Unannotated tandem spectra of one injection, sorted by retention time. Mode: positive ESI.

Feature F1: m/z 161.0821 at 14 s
Product m/z	Relative intensity
54.0345	713
68.0503	3811
69.0453	786
79.0297	591
79.0422	616
85.9881	583
93.0451	6680
95.0608	2722
96.0447	1240
107.0613	748
108.0560	689
111.0556	936
119.0605	2247
120.0559	7549
121.0635	2397
122.9749	562
124.1016	616
134.0713	1321
161.0821	10000

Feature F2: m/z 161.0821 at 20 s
Product m/z	Relative intensity
54.0345	727
68.0501	4407
69.0453	471
75.0767	452
79.0296	925
81.0450	516
92.0499	1215
93.0452	6973
95.0609	2886
96.0449	2720
107.0605	514
108.0560	558
111.0559	591
119.0607	1215
120.0557	9146
121.0640	3462
134.0716	2373
152.9022	473
161.0822	10000

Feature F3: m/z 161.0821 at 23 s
Product m/z	Relative intensity
54.0346	617
68.0500	3259
69.0454	457
79.0296	908
92.0500	407
93.0451	7690
95.0608	2220
96.0446	3123
111.0560	608
119.0606	2410
120.0557	7949
121.0642	2908
134.0713	800
161.0822	10000

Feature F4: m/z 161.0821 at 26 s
Product m/z	Relative intensity
54.0345	1059
65.0050	580
65.0079	920
65.0108	840
66.9871	451
68.0500	4158
69.0452	1130
79.0296	690
86.0151	481
92.0500	864
93.0450	5625
95.0605	1119
96.0445	1304
108.0565	626
111.0556	712
119.0606	993
120.0558	8442
121.0633	2444
134.0717	1088
161.0820	10000

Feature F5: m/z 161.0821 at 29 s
Product m/z	Relative intensity
54.0345	568
68.0499	3435
69.0453	620
73.0381	432
79.0296	798
92.0500	550
93.0451	6152
95.0608	2321
96.0448	2512
107.0606	508
119.0608	1131
120.0558	10000
121.0640	3718
134.0713	2272
161.0821	9795

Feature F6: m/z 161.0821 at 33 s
Product m/z	Relative intensity
54.0345	1241
67.0296	341
68.0501	3022
69.0452	404
79.0295	586
92.0499	999
93.0451	5259
94.0397	214
95.0607	1342
96.0447	2205
102.0983	247
107.0602	306
108.0555	344
111.0554	886
119.0604	1466
120.0558	6118
121.0640	2001
134.0715	2158
136.0502	303
144.1832	228
161.0820	10000

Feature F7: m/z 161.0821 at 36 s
Product m/z	Relative intensity
54.0345	764
67.0299	747
68.0501	4727
69.0453	632
79.0296	1205
93.0452	7388
94.0401	599
95.0608	1187
96.0448	2283
111.0554	547
119.0605	2130
120.0558	7314
121.0634	3027
126.8350	533
134.0714	1185
146.0590	506
146.0880	493
161.0822	10000

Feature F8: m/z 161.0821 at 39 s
Product m/z	Relative intensity
54.0345	1083
65.0057	1083
65.0092	2646
68.0502	3425
69.0453	674
79.0293	1099
88.8694	503
92.0503	840
93.0451	6309
95.0606	1227
96.0447	2947
107.0610	617
108.0558	974
119.0608	2119
120.0558	10000
121.0636	3589
134.0718	1904
136.0506	653
161.0819	9448

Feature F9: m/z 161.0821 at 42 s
Product m/z	Relative intensity
54.0345	1865
68.0500	3218
69.0454	651
69.8948	395
79.0295	955
92.0499	753
93.0450	6157
95.0607	1759
96.0448	2922
111.0554	726
119.0604	895
120.0558	8472
121.0641	3020
134.0715	2266
161.0821	10000

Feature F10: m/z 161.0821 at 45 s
Product m/z	Relative intensity
54.0344	858
67.0296	440
68.0501	2903
79.0298	532
80.0501	468
93.0451	6665
95.0607	1821
96.0448	1918
111.0554	575
119.0605	2422
120.0558	9458
121.0640	3489
134.0715	2113
159.1944	389
161.0820	10000

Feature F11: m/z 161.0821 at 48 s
Product m/z	Relative intensity
54.0344	876
66.0342	330
67.0295	711
68.0499	3271
69.0451	681
79.0294	2057
81.0451	438
92.0498	633
93.0449	5312
95.0605	1519
96.0445	1866
107.0604	526
108.0555	466
111.0553	665
119.0603	1519
120.0555	7837
121.0635	4304
134.0709	2134
135.0657	405
136.0504	309
138.0656	299
161.0817	10000

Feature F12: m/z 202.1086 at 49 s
Product m/z	Relative intensity
120.0555	1292
161.0817	10000
162.0857	639
179.0922	601
202.1084	831

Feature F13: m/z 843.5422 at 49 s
Product m/z	Relative intensity
477.2650	560
491.2051	764
492.2126	588
493.2647	338
503.2434	10000
504.2466	2151
521.2539	3032
522.2573	593
537.2499	631
565.2439	3452
566.2468	789

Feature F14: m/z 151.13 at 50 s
Product m/z	Relative intensity
61.0112	10000
69.9344	1511
70.9422	657
72.9375	1781
90.9479	865
102.9300	721
105.9171	751
108.0165	468
109.0149	1381
117.9168	355
120.9404	3994
128.9708	1875
135.9273	2051
138.9507	1746
146.9813	2769
151.1308	1597

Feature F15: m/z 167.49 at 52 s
Product m/z	Relative intensity
61.0113	2009
62.0191	801
62.9905	1533
71.9299	987
72.9376	975
78.0139	3071
79.0217	5913
89.9403	634
90.9481	1698
102.9481	472
114.9864	858
115.9842	826
116.9093	1758
117.9596	698
123.9916	728
124.9895	756
134.9198	10000
134.9560	1167
144.9876	521
150.9510	1971
152.9302	3127
157.0109	1898

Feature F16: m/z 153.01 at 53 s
Product m/z	Relative intensity
61.0113	2476
63.0071	2502
70.9424	739
71.9299	1497
72.9377	1748
79.0217	6133
90.9482	907
101.0136	3069
109.0111	5220
110.0192	726
111.9686	1633
114.0030	743
118.0163	1647
122.9420	1948
123.0084	10000
130.9665	1556
132.0136	817
134.9563	721
137.9287	1200
141.0160	1761
148.9769	2365
150.9511	1385

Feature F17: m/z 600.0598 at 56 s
Product m/z	Relative intensity
234.9904	334
281.9815	370
294.9917	493
299.9746	1006
317.9821	665
330.9891	605
331.9956	312
355.0112	767
359.9926	10000
360.9975	1285
384.0133	779

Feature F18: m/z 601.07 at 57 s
Product m/z	Relative intensity
64.8975	707
192.9608	542
234.9901	746
239.9712	425
264.9798	627
281.9827	487
294.9920	1249
299.9747	1017
317.9818	692
330.9893	756
331.9943	486
355.0115	1412
359.9924	10000
360.9961	3386
384.0145	915
385.0156	460

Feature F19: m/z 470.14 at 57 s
Product m/z	Relative intensity
139.0389	10000
140.0421	1339
151.0391	549
163.0388	1132
181.0498	792

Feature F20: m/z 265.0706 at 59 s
Product m/z	Relative intensity
61.0112	312
127.0391	596
139.0389	10000
140.0424	623
142.9504	1876
177.0547	347
186.9402	348
201.0548	506
204.9662	397
219.0636	417
221.0440	842
229.0491	447
247.0600	620
265.0701	1666

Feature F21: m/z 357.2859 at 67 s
Product m/z	Relative intensity
61.0112	381
96.0809	1825
113.1075	437
114.0914	9995
131.1178	3386
209.1645	2527
226.1912	906
227.1751	10000
228.1586	335
228.1788	553
244.2016	5732
245.2061	485
322.2485	1318
339.2747	1614
340.2584	3325
341.2625	529
357.2859	5205

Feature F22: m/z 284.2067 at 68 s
Product m/z	Relative intensity
61.0112	575
64.9409	963
64.9442	3225
89.0600	10000
121.0284	1005
121.9146	466
133.0857	1853
146.9122	462
224.9270	4424
225.8025	506
256.3026	556

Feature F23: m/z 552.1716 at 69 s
Product m/z	Relative intensity
139.0386	458
177.0542	2600
205.0494	10000
206.0534	325
217.0492	919
222.0761	4243
234.0754	457
327.0864	1382
355.0814	339

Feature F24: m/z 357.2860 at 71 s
Product m/z	Relative intensity
61.0110	521
96.0079	312
96.0807	687
99.0250	345
113.1076	388
114.0914	9312
115.0950	356
131.1176	3271
206.0816	339
209.1645	1793
226.1915	519
227.1750	10000
244.2015	5581
245.2025	357
322.2470	821
339.2743	1295
340.2577	2998
353.1154	345
357.2856	4673

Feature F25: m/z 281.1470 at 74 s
Product m/z	Relative intensity
102.9485	106
123.0555	96
153.0996	2004
200.2009	125
281.1467	10000

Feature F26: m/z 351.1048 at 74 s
Product m/z	Relative intensity
79.0217	1761
94.9782	201
186.0775	196
189.0535	367
203.9380	266
228.9285	904
240.8909	287
246.9385	1021
263.9425	870
273.9256	1898
351.1047	10000

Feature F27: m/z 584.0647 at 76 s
Product m/z	Relative intensity
65.9153	357
265.9870	351
283.9800	900
301.9870	1016
314.9948	952
343.9973	10000
345.0006	1223
362.0094	318
368.0178	921

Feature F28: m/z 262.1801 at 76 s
Product m/z	Relative intensity
244.1693	10000
245.1725	1207
262.1798	2698

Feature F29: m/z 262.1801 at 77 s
Product m/z	Relative intensity
244.1694	10000
245.1727	3833
262.1800	2644

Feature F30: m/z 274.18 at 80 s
Product m/z	Relative intensity
55.9351	1427
61.0113	2891
62.0191	3071
71.9298	1058
72.9376	1481
79.0217	3508
87.9069	1240
90.9480	3525
105.9172	5122
117.9171	2539
118.9250	2396
123.9279	1031
133.9482	5645
135.9275	3660
136.9353	1362
151.9587	10000
153.9379	1396
165.9382	2134
195.9486	7139
213.9597	1477
231.1375	1422
274.1798	9160

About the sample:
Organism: Euphorbiaceae
Mass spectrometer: Q-Exactive Plus
Preparation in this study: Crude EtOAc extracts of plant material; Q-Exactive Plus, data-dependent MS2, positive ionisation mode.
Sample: method: Q-Exactive Plus, ddMS2, positive mode; extract: ethyl acetate; material: plant crude extract; setting: New Caledonia
Title: New Caledonian Euphorbiaceae part1
Tags: euphorbiaceae, new-caledonia
